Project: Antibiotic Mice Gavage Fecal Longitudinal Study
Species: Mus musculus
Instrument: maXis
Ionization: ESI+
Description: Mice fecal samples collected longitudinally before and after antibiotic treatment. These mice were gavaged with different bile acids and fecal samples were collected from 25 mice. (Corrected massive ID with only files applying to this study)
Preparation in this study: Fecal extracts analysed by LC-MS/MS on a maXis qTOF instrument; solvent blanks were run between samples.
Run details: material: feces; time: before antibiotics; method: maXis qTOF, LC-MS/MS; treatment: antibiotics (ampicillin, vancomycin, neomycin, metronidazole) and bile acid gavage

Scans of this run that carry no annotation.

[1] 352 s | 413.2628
413.263 (100)
147.118 (19)
159.115 (18)
339.259 (17)
133.100 (16)
189.161 (16)
187.148 (16)
161.130 (15)
357.281 (14)
95.085 (14)
119.085 (14)
107.086 (12)
109.100 (12)
135.112 (12)

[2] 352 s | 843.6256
373.271 (100)
357.276 (90)
397.308 (78)
391.281 (61)
355.260 (57)
415.315 (56)
358.281 (30)
309.257 (23)
416.323 (21)
374.270 (20)
375.280 (18)
356.266 (14)
392.285 (12)
398.310 (11)

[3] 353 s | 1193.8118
413.263 (100)
803.538 (46)
804.543 (20)
414.266 (17)
391.276 (11)
373.267 (8)
392.281 (7)
413.219 (6)
805.543 (6)
409.304 (5)
431.275 (5)
355.266 (4)
408.307 (4)
415.264 (4)

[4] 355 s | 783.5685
373.270 (100)
355.262 (59)
391.278 (48)
374.273 (27)
309.256 (26)
337.249 (23)
356.265 (20)
392.272 (19)
357.273 (16)
358.277 (13)
159.089 (10)
376.293 (9)
375.276 (9)
177.052 (8)

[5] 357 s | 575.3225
271.176 (100)
299.173 (40)
319.179 (26)
206.097 (19)
158.095 (19)
172.113 (17)
272.182 (13)
229.153 (13)
412.254 (8)
116.070 (6)
320.192 (5)
124.110 (4)
300.177 (4)
109.100 (4)

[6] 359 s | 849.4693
437.190 (100)
119.085 (34)
415.206 (33)
438.192 (28)
480.246 (26)
281.137 (21)
135.081 (20)
120.083 (13)
315.174 (11)
416.214 (9)
481.240 (9)
355.256 (8)
734.407 (7)
569.333 (7)

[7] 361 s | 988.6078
208.058 (100)
355.257 (19)
209.062 (11)
190.047 (10)
599.333 (7)
598.341 (6)
356.261 (5)
192.066 (5)
177.055 (4)
562.310 (4)
580.315 (4)

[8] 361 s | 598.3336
162.054 (100)
208.058 (74)
190.049 (72)
355.261 (49)
146.060 (36)
356.263 (12)
163.057 (12)
209.064 (9)
191.050 (9)
147.118 (4)
199.143 (4)
192.064 (4)

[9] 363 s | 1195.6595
208.059 (100)
598.332 (19)
209.062 (12)
355.262 (10)
580.322 (10)
599.337 (7)
581.315 (6)
356.260 (4)

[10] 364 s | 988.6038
208.059 (100)
355.257 (15)
209.062 (14)
598.337 (12)
580.321 (10)
192.063 (7)
387.137 (5)
356.253 (4)
562.329 (4)

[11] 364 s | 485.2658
162.112 (100)
324.166 (12)
103.037 (11)
483.327 (8)
119.085 (8)
185.131 (8)
135.075 (7)
217.156 (7)
159.113 (6)
426.201 (6)
282.154 (6)
483.309 (6)
240.149 (5)
109.103 (5)

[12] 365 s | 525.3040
184.073 (100)
269.161 (38)
185.076 (11)
297.159 (10)
270.167 (7)
202.123 (5)
116.065 (4)

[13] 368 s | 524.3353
184.074 (100)
297.154 (30)
269.166 (26)
183.111 (20)
201.161 (19)
229.155 (17)
150.057 (17)
166.088 (15)
321.255 (15)
339.265 (14)
211.145 (12)
213.165 (12)
217.199 (11)
120.088 (10)

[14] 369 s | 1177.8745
357.276 (100)
785.588 (96)
375.286 (55)
786.591 (51)
358.279 (26)
376.289 (14)
787.594 (14)
767.578 (10)
393.297 (8)
768.582 (6)

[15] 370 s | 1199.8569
415.278 (100)
807.570 (91)
808.573 (48)
416.282 (27)
809.576 (13)
433.289 (7)
410.323 (5)
786.593 (5)

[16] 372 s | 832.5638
440.274 (100)
299.256 (64)
422.261 (30)
441.274 (20)
300.259 (15)
438.349 (11)
379.223 (10)
423.265 (9)
442.273 (6)
268.258 (5)
216.063 (5)

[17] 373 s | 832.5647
440.274 (100)
299.254 (93)
422.261 (27)
441.277 (17)
300.259 (13)
379.222 (12)
423.265 (11)
268.256 (7)
216.063 (7)
155.008 (7)
438.355 (7)

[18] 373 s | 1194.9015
415.279 (100)
410.325 (89)
807.574 (70)
785.590 (54)
357.276 (40)
786.596 (30)
411.327 (23)
375.288 (20)
358.280 (11)
787.596 (10)
413.264 (8)
416.283 (7)
433.288 (6)
808.574 (6)

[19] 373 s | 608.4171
357.274 (100)
358.278 (20)
449.255 (9)
275.196 (7)
215.175 (6)
237.189 (6)
193.120 (5)
431.203 (5)
221.153 (5)
359.273 (5)
195.138 (4)
240.165 (4)
243.205 (4)
465.243 (4)

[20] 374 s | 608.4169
357.276 (100)
358.275 (18)
449.251 (13)
339.265 (11)
215.176 (8)
447.229 (6)
467.265 (5)
588.347 (4)
385.199 (4)

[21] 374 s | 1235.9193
415.317 (100)
843.627 (36)
357.275 (30)
416.319 (24)
844.639 (20)
397.305 (14)
375.292 (11)
845.639 (10)
843.507 (10)
413.301 (9)
785.584 (9)
842.508 (7)
433.331 (7)
786.588 (7)

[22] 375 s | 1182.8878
357.275 (100)
786.591 (75)
358.278 (51)
785.586 (50)
375.285 (43)
787.592 (35)
376.289 (25)
359.281 (10)
788.598 (8)
768.579 (8)
767.574 (6)
393.295 (5)
377.293 (5)

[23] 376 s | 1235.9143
415.315 (100)
843.633 (52)
416.318 (36)
844.636 (28)
357.271 (24)
397.306 (20)
433.327 (17)
375.283 (16)
413.300 (14)
358.277 (14)
825.624 (12)
785.585 (9)
841.519 (6)
839.510 (6)

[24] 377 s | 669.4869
669.484 (100)
667.459 (4)
357.271 (3)
297.185 (3)
84.079 (3)
148.118 (3)
262.222 (2)
237.102 (2)
292.186 (2)
147.076 (2)
320.157 (2)
140.110 (2)
161.090 (2)
369.174 (2)

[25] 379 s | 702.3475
393.256 (100)
702.349 (61)
293.207 (35)
391.237 (23)
498.152 (13)
174.058 (12)
192.063 (11)
337.194 (10)
125.090 (10)
394.251 (9)
334.207 (8)
256.204 (8)
333.177 (7)
207.178 (7)

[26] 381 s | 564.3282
146.060 (100)
192.063 (47)
174.054 (40)
355.260 (28)
356.261 (17)
188.071 (11)
147.117 (9)
251.126 (8)
166.128 (8)
135.121 (8)
159.114 (7)
205.099 (7)
234.130 (7)
265.188 (7)

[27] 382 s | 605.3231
214.044 (100)
413.263 (29)
605.323 (19)
414.266 (11)
215.047 (11)
216.052 (4)

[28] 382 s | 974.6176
192.064 (100)
604.316 (28)
355.262 (13)
193.067 (7)
146.058 (5)
605.335 (5)
582.331 (5)

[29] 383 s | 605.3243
214.044 (100)
413.263 (31)
605.318 (18)
215.051 (10)
414.271 (6)

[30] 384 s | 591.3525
335.208 (100)
188.139 (59)
222.124 (57)
363.198 (18)
223.126 (17)
336.217 (16)
130.064 (14)
189.143 (9)
214.047 (8)
116.071 (8)
337.219 (7)
180.100 (7)
277.084 (7)
476.285 (6)

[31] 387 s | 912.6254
520.336 (100)
521.339 (33)
542.318 (23)
104.107 (20)
184.073 (14)
543.320 (6)
483.244 (5)

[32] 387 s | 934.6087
542.317 (100)
543.323 (34)
520.336 (34)
483.240 (15)
504.344 (10)
184.070 (10)
104.106 (10)
544.330 (8)
522.352 (7)
540.373 (5)
86.099 (5)
521.328 (4)

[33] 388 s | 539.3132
483.244 (100)
504.343 (94)
166.084 (63)
104.107 (44)
339.265 (38)
505.349 (32)
321.255 (14)
522.357 (11)
120.080 (11)
146.980 (10)
340.269 (9)
215.179 (7)
484.247 (5)
322.249 (5)

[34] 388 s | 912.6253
520.335 (100)
521.336 (28)
184.071 (20)
542.318 (15)
104.105 (13)
522.341 (7)
483.237 (5)

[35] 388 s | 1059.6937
520.335 (100)
521.338 (32)
542.315 (13)
522.341 (8)
184.073 (5)
543.315 (4)
104.107 (4)

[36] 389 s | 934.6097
542.316 (100)
104.109 (25)
522.346 (21)
543.322 (20)
504.348 (20)
520.331 (20)
483.247 (11)
540.368 (11)
523.360 (9)
505.347 (7)
521.336 (6)
166.082 (6)
544.342 (5)
541.364 (5)

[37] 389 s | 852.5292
542.319 (100)
483.242 (28)
104.107 (27)
543.323 (16)
484.247 (10)
504.350 (8)
391.244 (8)
544.334 (7)
177.058 (7)
481.297 (5)
520.315 (5)
503.283 (5)
105.113 (5)
275.204 (4)

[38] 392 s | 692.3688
692.370 (100)
135.117 (11)
384.230 (8)
391.254 (8)
218.110 (8)
197.130 (8)
136.075 (7)
214.145 (7)
357.279 (7)
186.130 (7)
183.050 (7)
129.058 (6)
215.182 (6)
140.062 (6)

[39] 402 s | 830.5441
518.318 (100)
459.247 (28)
104.105 (27)
519.326 (25)
460.252 (8)
520.330 (5)

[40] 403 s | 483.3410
483.342 (100)
313.275 (14)
98.982 (14)
121.102 (12)
149.099 (11)
184.070 (11)
173.015 (11)
95.084 (10)
339.283 (10)
107.084 (10)
104.105 (9)
85.028 (8)
155.013 (7)
111.064 (7)

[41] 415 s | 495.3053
155.009 (100)
98.984 (65)
184.071 (62)
95.087 (25)
104.106 (20)
173.019 (15)
121.099 (14)
145.105 (9)
156.010 (8)
177.127 (8)
80.061 (7)
86.093 (7)
187.138 (6)
233.156 (5)

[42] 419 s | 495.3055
155.009 (100)
98.984 (51)
184.071 (46)
154.987 (12)
135.116 (8)
86.099 (8)
173.018 (7)
313.268 (7)
260.168 (7)
104.106 (7)
373.323 (6)
254.174 (6)
217.189 (5)
139.074 (5)

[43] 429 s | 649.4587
649.462 (100)
335.220 (17)
337.236 (15)
353.263 (12)
647.430 (11)
147.073 (9)
243.210 (8)
351.226 (7)
647.471 (7)
228.114 (7)
110.017 (6)
123.116 (6)
261.181 (6)
155.005 (6)

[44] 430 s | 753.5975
359.290 (100)
360.294 (29)
341.281 (14)
149.132 (14)
323.270 (12)
249.181 (11)
263.198 (10)
177.160 (8)
163.145 (8)
195.134 (8)
135.114 (7)
209.150 (6)
342.283 (6)
245.224 (6)

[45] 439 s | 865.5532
466.299 (100)
467.309 (70)
468.305 (15)
865.549 (14)
375.244 (10)
422.241 (9)
244.127 (9)
218.006 (6)
445.234 (6)
557.288 (6)
566.121 (6)
845.606 (6)
233.161 (6)
151.071 (5)

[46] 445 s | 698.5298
346.269 (100)
347.274 (21)
375.248 (20)
376.247 (5)

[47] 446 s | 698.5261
346.268 (100)
347.269 (18)
554.418 (15)
375.249 (12)
306.273 (9)
345.231 (8)
275.169 (8)
348.274 (6)
555.439 (5)
196.129 (4)

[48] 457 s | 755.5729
457.324 (100)
458.325 (36)
321.244 (13)
459.334 (11)
456.325 (9)
457.256 (6)

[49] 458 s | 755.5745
457.324 (100)
458.322 (34)
321.235 (19)
184.071 (11)
456.318 (9)
459.331 (8)
458.256 (5)
460.130 (5)
163.147 (4)
635.402 (4)
112.081 (4)
124.998 (4)

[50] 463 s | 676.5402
322.271 (100)
321.238 (89)
377.266 (76)
323.266 (24)
319.224 (14)
378.264 (14)
409.238 (8)
98.975 (8)
320.198 (7)
275.154 (7)
657.430 (7)
674.427 (7)
204.106 (6)
377.213 (6)

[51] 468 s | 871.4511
377.261 (100)
378.269 (23)
244.126 (14)
162.905 (14)
129.066 (9)
377.204 (8)
480.330 (8)
515.319 (7)
163.884 (7)
139.107 (6)
495.298 (5)
397.305 (5)
468.270 (5)
603.435 (5)

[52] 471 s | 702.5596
348.284 (100)
377.260 (43)
349.289 (21)
378.263 (14)
347.253 (5)

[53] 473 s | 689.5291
377.262 (100)
335.252 (25)
378.267 (15)
331.222 (6)
363.245 (5)
379.270 (4)

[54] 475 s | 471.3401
471.339 (100)
321.271 (55)
322.275 (25)
213.083 (7)
113.062 (5)
469.318 (4)
97.100 (4)
186.001 (4)
135.116 (4)
187.145 (4)
319.238 (4)
119.087 (4)
242.022 (4)
166.126 (3)

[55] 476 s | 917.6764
470.332 (100)
471.336 (68)
472.342 (17)
431.345 (5)

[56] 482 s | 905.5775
465.288 (100)
464.288 (89)
466.284 (15)
463.286 (12)
191.100 (10)
205.120 (8)
464.238 (7)
135.073 (6)
479.261 (6)
147.098 (6)
192.103 (6)
262.225 (6)
173.045 (6)
188.049 (6)

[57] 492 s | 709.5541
353.262 (100)
379.280 (64)
354.265 (16)
380.282 (9)
377.256 (5)
112.112 (4)
350.216 (4)
147.115 (4)

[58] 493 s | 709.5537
353.262 (100)
379.280 (75)
354.271 (25)
380.282 (25)
349.269 (13)
350.281 (10)
184.070 (9)
707.497 (7)
377.260 (7)
381.290 (7)
352.230 (5)
357.174 (5)
353.204 (5)
159.114 (4)

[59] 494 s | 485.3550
321.273 (100)
485.355 (53)
322.275 (20)
483.362 (16)
482.363 (5)
323.284 (5)
264.052 (5)
375.169 (4)
128.076 (4)
120.078 (4)
215.064 (4)

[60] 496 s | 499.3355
499.337 (100)
481.311 (4)
190.085 (3)
140.069 (3)
406.218 (2)
375.280 (2)
193.048 (2)
202.110 (2)
472.306 (2)
242.209 (2)
163.078 (2)
131.056 (2)
233.186 (2)
218.081 (2)

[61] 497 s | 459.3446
165.089 (100)
177.090 (23)
205.121 (19)
191.107 (14)
137.098 (11)
203.103 (10)
109.101 (10)
135.119 (10)
189.123 (8)
219.138 (7)
166.090 (7)
149.093 (7)
217.120 (5)
231.136 (5)

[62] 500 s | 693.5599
337.268 (100)
379.279 (56)
338.273 (19)
380.284 (10)

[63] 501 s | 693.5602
337.268 (100)
379.279 (56)
338.273 (17)
380.282 (12)

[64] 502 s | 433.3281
177.089 (100)
137.059 (95)
191.103 (30)
138.063 (18)
149.096 (18)
163.072 (15)
178.093 (13)
109.066 (10)
131.082 (9)
192.102 (9)
150.067 (9)
106.074 (8)
161.118 (8)
179.093 (8)

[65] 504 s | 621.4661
621.468 (100)
540.007 (49)
337.231 (31)
477.990 (17)
558.016 (15)
413.969 (10)
393.971 (9)
307.220 (8)
269.931 (8)
475.986 (8)
351.958 (8)
415.975 (8)
455.981 (8)
541.003 (7)

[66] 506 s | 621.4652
540.004 (100)
621.463 (81)
337.233 (45)
455.988 (20)
477.977 (18)
338.240 (18)
331.949 (16)
475.976 (15)
351.961 (13)
557.991 (12)
311.947 (12)
558.026 (12)
541.011 (11)
393.960 (10)

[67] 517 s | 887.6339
455.308 (100)
456.314 (31)
173.020 (14)
373.068 (10)
469.323 (10)
443.241 (7)
203.175 (7)
133.104 (7)
87.044 (6)
174.020 (6)
117.085 (6)

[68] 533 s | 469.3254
187.035 (100)
469.326 (24)
188.040 (20)
147.114 (6)
96.085 (6)
205.046 (6)
235.086 (5)

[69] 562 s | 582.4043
299.136 (100)
300.141 (18)
221.149 (17)
217.196 (14)
171.115 (14)
286.129 (12)
299.200 (10)
209.134 (9)
196.093 (9)
491.349 (8)
203.142 (8)
133.099 (7)
119.083 (7)
147.119 (7)

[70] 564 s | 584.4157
299.135 (100)
221.152 (41)
235.203 (30)
300.139 (26)
504.356 (21)
217.191 (21)
491.356 (19)
301.154 (16)
286.128 (16)
352.240 (14)
175.149 (13)
119.091 (11)
285.240 (10)
171.117 (10)

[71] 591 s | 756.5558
756.557 (100)
184.072 (30)
133.091 (6)
89.056 (6)
593.442 (5)
177.090 (5)
493.179 (5)
208.920 (5)
145.105 (4)
255.200 (4)
103.075 (4)

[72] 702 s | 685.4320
685.432 (100)
256.820 (10)
189.043 (7)
334.832 (6)
271.101 (6)
218.916 (6)
278.905 (5)

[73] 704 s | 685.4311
685.434 (100)
218.919 (3)
496.266 (2)
157.101 (2)
106.950 (2)
325.211 (2)
552.319 (2)
250.913 (2)
190.929 (2)
260.885 (2)

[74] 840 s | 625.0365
622.029 (100)
623.030 (31)
540.005 (15)
477.986 (6)
558.016 (4)
